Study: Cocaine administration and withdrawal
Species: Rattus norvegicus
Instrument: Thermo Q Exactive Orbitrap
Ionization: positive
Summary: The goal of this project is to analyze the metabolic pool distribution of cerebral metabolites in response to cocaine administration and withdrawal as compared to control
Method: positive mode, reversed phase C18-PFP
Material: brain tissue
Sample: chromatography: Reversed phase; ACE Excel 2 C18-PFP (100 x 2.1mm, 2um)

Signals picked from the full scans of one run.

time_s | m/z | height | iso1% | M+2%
37 | 189.2 | 9.7e4 | - | -
37 | 296.8 | 8.6e4 | - | -
37 | 280.9 | 7.9e4 | - | -
37 | 724.6 | 7.6e4 | - | -
37 | 232.1 | 7.5e4 | - | -
37 | 907.9 | 7.1e4 | 56 | -
37 | 903.5 | 7.1e4 | - | -
37 | 779.0 | 7.0e4 | - | -
37 | 435.7 | 6.9e4 | - | -
37 | 808.6 | 6.8e4 | - | -
37 | 563.0 | 6.8e4 | - | -
37 | 877.3 | 6.7e4 | - | -
37 | 707.5 | 6.6e4 | 39 | -
37 | 866.4 | 6.4e4 | 67 | -
37 | 627.9 | 6.4e4 | - | -
37 | 879.7 | 5.9e4 | - | -
37 | 863.3 | 5.8e4 | - | -
37 | 806.3 | 5.8e4 | - | -
37 | 909.4 | 5.8e4 | 77 | -
37 | 823.8 | 5.8e4 | 54 | -
37 | 800.4 | 5.8e4 | - | -
37 | 510.0 | 5.7e4 | - | -
37 | 976.6 | 5.7e4 | 50 | -
37 | 945.4 | 5.6e4 | - | -
37 | 775.9 | 5.6e4 | - | -
37 | 768.2 | 5.6e4 | - | -
37 | 844.6 | 5.5e4 | - | -
37 | 799.3 | 5.5e4 | - | -
37 | 656.5 | 5.4e4 | - | -
37 | 897.0 | 5.4e4 | - | -
37 | 805.3 | 5.3e4 | - | -
37 | 997.5 | 5.3e4 | - | -
37 | 593.3 | 5.3e4 | - | -
37 | 973.3 | 5.2e4 | 63 | -
37 | 822.1 | 5.2e4 | 47 | -
37 | 706.5 | 5.1e4 | - | -
37 | 936.6 | 5.1e4 | 65 | -
37 | 715.8 | 5.0e4 | - | -
37 | 691.8 | 5.0e4 | - | -
37 | 546.2 | 5.0e4 | - | -
37 | 905.7 | 4.9e4 | 81 | -
37 | 889.0 | 4.9e4 | 76 | -
37 | 961.0 | 4.9e4 | - | -
37 | 845.6 | 4.9e4 | - | -
37 | 855.1 | 4.9e4 | - | -
37 | 583.9 | 4.9e4 | - | -
37 | 830.5 | 4.8e4 | - | -
37 | 722.4 | 4.8e4 | - | -
37 | 556.9 | 4.8e4 | - | -
37 | 747.7 | 4.6e4 | 57 | -
37 | 927.3 | 4.6e4 | 47 | -
37 | 769.1 | 4.6e4 | 62 | -
37 | 601.8 | 4.6e4 | - | -
37 | 842.3 | 4.5e4 | 84 | -
37 | 711.8 | 4.5e4 | - | -
37 | 669.8 | 4.5e4 | - | -
37 | 794.7 | 4.5e4 | - | -
37 | 862.2 | 4.5e4 | - | -
37 | 554.0 | 4.5e4 | - | -
37 | 694.6 | 4.5e4 | - | -
37 | 947.4 | 4.4e4 | 85 | -
37 | 774.7 | 4.4e4 | - | -
37 | 957.7 | 4.4e4 | - | -
37 | 970.1 | 4.4e4 | 86 | -
37 | 677.7 | 4.3e4 | - | -
37 | 717.7 | 4.3e4 | - | -
37 | 831.8 | 4.3e4 | - | -
37 | 943.4 | 4.2e4 | 78 | -
37 | 609.6 | 4.2e4 | - | -
37 | 738.0 | 4.2e4 | - | -
37 | 989.4 | 4.2e4 | - | -
37 | 432.4 | 4.1e4 | - | -
37 | 700.7 | 4.1e4 | - | -
37 | 726.4 | 4.1e4 | - | -
37 | 733.6 | 4.1e4 | - | -
37 | 640.9 | 4.1e4 | - | -
37 | 633.7 | 4.1e4 | - | -
37 | 787.0 | 4.1e4 | 69 | -
37 | 870.4 | 4.0e4 | 85 | -
37 | 461.0 | 4.0e4 | - | -
37 | 696.9 | 4.0e4 | - | -
37 | 868.2 | 4.0e4 | 67 | -
37 | 589.8 | 4.0e4 | - | -
37 | 660.7 | 4.0e4 | - | -
37 | 702.8 | 4.0e4 | - | -
37 | 789.7 | 4.0e4 | - | -
37 | 644.3 | 3.9e4 | - | -
37 | 675.6 | 3.9e4 | - | -
37 | 567.5 | 3.9e4 | - | -
37 | 684.8 | 3.9e4 | - | -
37 | 942.2 | 3.9e4 | - | -
37 | 505.2 | 3.9e4 | - | -
37 | 667.7 | 3.9e4 | - | -
37 | 811.2 | 3.8e4 | - | -
37 | 817.0 | 3.8e4 | - | -
37 | 566.0 | 3.7e4 | - | -
37 | 558.2 | 3.7e4 | - | -
37 | 712.7 | 3.7e4 | - | -
37 | 512.9 | 3.7e4 | - | -
37 | 946.8 | 3.7e4 | - | -
37 | 812.3 | 3.7e4 | - | -
37 | 852.0 | 3.7e4 | - | -
37 | 754.6 | 3.6e4 | - | -
37 | 602.8 | 3.6e4 | - | -
37 | 533.0 | 3.6e4 | - | -
37 | 734.5 | 3.6e4 | - | -
37 | 736.9 | 3.6e4 | - | -
37 | 771.3 | 3.6e4 | - | -
37 | 848.3 | 3.6e4 | - | -
37 | 561.8 | 3.5e4 | - | -
37 | 743.1 | 3.5e4 | - | -
37 | 642.0 | 3.5e4 | - | -
37 | 829.0 | 3.4e4 | - | -
37 | 835.6 | 3.4e4 | - | -
37 | 607.7 | 3.4e4 | - | -
37 | 483.9 | 3.4e4 | - | -
37 | 196.2 | 3.4e4 | - | -
37 | 956.2 | 3.3e4 | - | -
37 | 554.9 | 3.3e4 | - | -
37 | 929.1 | 3.3e4 | - | -
37 | 570.9 | 3.3e4 | - | -
37 | 599.8 | 3.2e4 | - | -
37 | 651.9 | 3.2e4 | - | -
37 | 969.1 | 3.1e4 | - | -
37 | 616.8 | 3.1e4 | - | -
37 | 795.3 | 3.0e4 | - | -
37 | 453.9 | 2.9e4 | - | -
37 | 816.0 | 2.9e4 | - | -
37 | 538.7 | 2.9e4 | - | -
37 | 518.5 | 2.9e4 | - | -
37 | 967.8 | 2.8e4 | - | -
37 | 625.8 | 2.7e4 | - | -
38 | 349.0 | 1.1e5 | - | -
38 | 84.2 | 9.1e4 | - | -
38 | 939.5 | 7.6e4 | 44 | -
38 | 884.8 | 7.5e4 | - | -
38 | 801.4 | 7.5e4 | 32 | -
38 | 876.5 | 6.7e4 | - | -
38 | 246.3 | 6.6e4 | - | -
38 | 913.7 | 6.3e4 | 70 | -
38 | 860.0 | 6.3e4 | - | -
38 | 930.2 | 6.0e4 | - | -
38 | 757.8 | 6.0e4 | 64 | -
38 | 820.8 | 5.8e4 | - | -
38 | 848.8 | 5.8e4 | - | -
38 | 100.2 | 5.8e4 | - | -
38 | 857.6 | 5.7e4 | 82 | -
38 | 962.0 | 5.6e4 | 83 | -
38 | 865.2 | 5.5e4 | - | -
38 | 898.2 | 5.5e4 | 82 | -
38 | 936.3 | 5.4e4 | 62 | -
38 | 727.7 | 5.3e4 | - | -
38 | 902.5 | 5.3e4 | - | -
38 | 917.8 | 5.3e4 | 88 | -
38 | 983.4 | 5.3e4 | 67 | -
38 | 838.4 | 5.2e4 | - | -
38 | 565.4 | 5.2e4 | - | -
38 | 804.3 | 5.2e4 | - | -
38 | 891.6 | 5.2e4 | - | -
38 | 521.0 | 5.2e4 | - | -
38 | 833.9 | 5.0e4 | - | -
38 | 959.4 | 4.9e4 | - | -
38 | 778.4 | 4.8e4 | - | -
38 | 911.5 | 4.8e4 | - | -
38 | 915.6 | 4.8e4 | - | -
38 | 636.9 | 4.7e4 | - | -
38 | 974.8 | 4.7e4 | - | -
38 | 846.0 | 4.6e4 | 62 | -
38 | 728.8 | 4.6e4 | - | -
38 | 654.8 | 4.6e4 | - | -
38 | 704.9 | 4.6e4 | 69 | -
38 | 796.7 | 4.6e4 | - | -
38 | 995.3 | 4.5e4 | - | -
38 | 783.4 | 4.5e4 | - | -
38 | 651.1 | 4.5e4 | - | -
38 | 219.1 | 4.5e4 | - | -
38 | 552.9 | 4.4e4 | - | -
38 | 853.3 | 4.4e4 | 64 | -
38 | 718.7 | 4.4e4 | - | -
38 | 979.8 | 4.4e4 | - | -
38 | 836.4 | 4.4e4 | 85 | -
38 | 942.8 | 4.3e4 | - | -
38 | 773.7 | 4.2e4 | - | -
38 | 965.0 | 4.1e4 | 80 | -
38 | 890.3 | 4.1e4 | - | -
38 | 764.7 | 4.0e4 | - | -
38 | 822.7 | 4.0e4 | - | -
38 | 699.8 | 4.0e4 | - | -
38 | 671.0 | 4.0e4 | - | -
38 | 993.9 | 4.0e4 | - | -
38 | 987.2 | 3.8e4 | 90 | -
38 | 623.9 | 3.8e4 | - | -
38 | 931.5 | 3.8e4 | - | -
38 | 740.6 | 3.8e4 | - | -
38 | 786.4 | 3.7e4 | - | -
38 | 208.1 | 3.7e4 | - | -
38 | 991.3 | 3.7e4 | 67 | -
38 | 681.2 | 3.6e4 | - | -
38 | 622.7 | 3.6e4 | - | -
38 | 675.9 | 3.5e4 | - | -
